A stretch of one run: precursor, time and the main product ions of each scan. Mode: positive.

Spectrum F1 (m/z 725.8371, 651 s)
peaks = {
    175.137: 104,
    233.177: 71,
    371.236: 71,
    389.250: 142,
    400.271: 96,
    409.269: 100,
    409.769: 81,
    438.289: 101,
    496.326: 213,
    505.331: 161,
    525.358: 117,
    525.849: 83,
    563.388: 79,
    564.380: 73,
    621.426: 140,
    679.460: 91,
    680.465: 86,
    725.831: 1000
}

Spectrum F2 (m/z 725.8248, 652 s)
peaks = {
    117.093: 213,
    215.162: 142,
    255.167: 137,
    313.205: 220,
    380.253: 142,
    445.278: 201,
    458.310: 187,
    467.311: 256,
    505.338: 153,
    525.342: 167,
    533.378: 130,
    562.358: 136,
    583.395: 197,
    621.423: 391,
    661.949: 137,
    679.450: 368,
    681.450: 149,
    725.833: 1000
}

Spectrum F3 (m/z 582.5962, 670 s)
peaks = {
    158.028: 41,
    158.968: 29,
    162.058: 36,
    172.086: 34,
    174.062: 36,
    177.073: 30,
    193.041: 38,
    217.108: 28,
    281.296: 302,
    282.281: 1000,
    283.283: 382,
    299.306: 661,
    300.310: 113,
    337.168: 28,
    369.215: 29,
    484.092: 29,
    537.536: 157,
    538.547: 59
}

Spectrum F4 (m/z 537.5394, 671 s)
peaks = {
    80.948: 24,
    95.091: 21,
    105.006: 16,
    175.034: 22,
    176.065: 41,
    177.021: 13,
    195.015: 13,
    253.261: 12,
    254.244: 12,
    256.919: 15,
    261.075: 13,
    281.293: 219,
    282.279: 1000,
    283.285: 179,
    299.304: 151,
    300.312: 34,
    312.990: 16,
    341.268: 13
}

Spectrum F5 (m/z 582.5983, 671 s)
peaks = {
    162.015: 21,
    184.894: 20,
    190.060: 23,
    191.041: 24,
    237.032: 22,
    281.297: 280,
    282.280: 1000,
    283.256: 23,
    283.284: 171,
    284.289: 29,
    299.128: 22,
    299.309: 378,
    300.305: 70,
    310.311: 33,
    347.183: 22,
    537.539: 109,
    538.537: 32,
    580.518: 24
}

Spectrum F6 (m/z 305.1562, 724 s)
peaks = {
    80.053: 65,
    82.948: 67,
    90.978: 55,
    178.105: 47,
    204.076: 44,
    221.210: 43,
    231.892: 48,
    267.062: 44,
    305.155: 1000
}

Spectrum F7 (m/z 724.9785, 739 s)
peaks = {
    560.992: 33,
    582.015: 71,
    602.026: 101,
    637.949: 47,
    661.950: 33,
    663.948: 46,
    665.939: 30,
    681.955: 92,
    682.964: 35,
    683.950: 222,
    685.942: 85,
    701.963: 1000,
    702.966: 213,
    703.958: 532,
    704.959: 43,
    711.958: 111,
    713.957: 71,
    724.973: 57
}

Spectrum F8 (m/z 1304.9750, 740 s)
peaks = {
    204.086: 18,
    602.023: 13,
    681.955: 17,
    683.950: 170,
    684.957: 26,
    685.951: 68,
    686.955: 12,
    701.865: 16,
    701.961: 1000,
    702.969: 130,
    703.864: 15,
    703.961: 428,
    704.954: 40,
    705.956: 12,
    711.958: 106,
    713.955: 40,
    1282.089: 12,
    1304.975: 196
}

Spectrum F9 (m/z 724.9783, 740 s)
peaks = {
    129.105: 31,
    582.015: 111,
    602.027: 58,
    622.028: 23,
    661.951: 30,
    663.947: 40,
    681.951: 141,
    683.952: 176,
    684.959: 24,
    685.945: 97,
    701.959: 1000,
    702.964: 149,
    703.959: 485,
    704.961: 40,
    711.956: 133,
    712.964: 40,
    713.944: 60,
    724.972: 40
}

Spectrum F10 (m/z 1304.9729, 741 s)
peaks = {
    214.918: 16,
    602.029: 13,
    637.938: 16,
    681.949: 21,
    682.954: 19,
    683.950: 249,
    684.952: 23,
    685.948: 73,
    701.890: 15,
    701.962: 1000,
    702.082: 18,
    702.969: 143,
    703.961: 422,
    704.967: 45,
    711.958: 78,
    712.974: 26,
    713.952: 39,
    1304.967: 173
}

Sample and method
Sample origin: Mus musculus
Mass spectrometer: impact
Extract: methanol-water (1:1)
Health: healthy
Material: caecum tissue
Method: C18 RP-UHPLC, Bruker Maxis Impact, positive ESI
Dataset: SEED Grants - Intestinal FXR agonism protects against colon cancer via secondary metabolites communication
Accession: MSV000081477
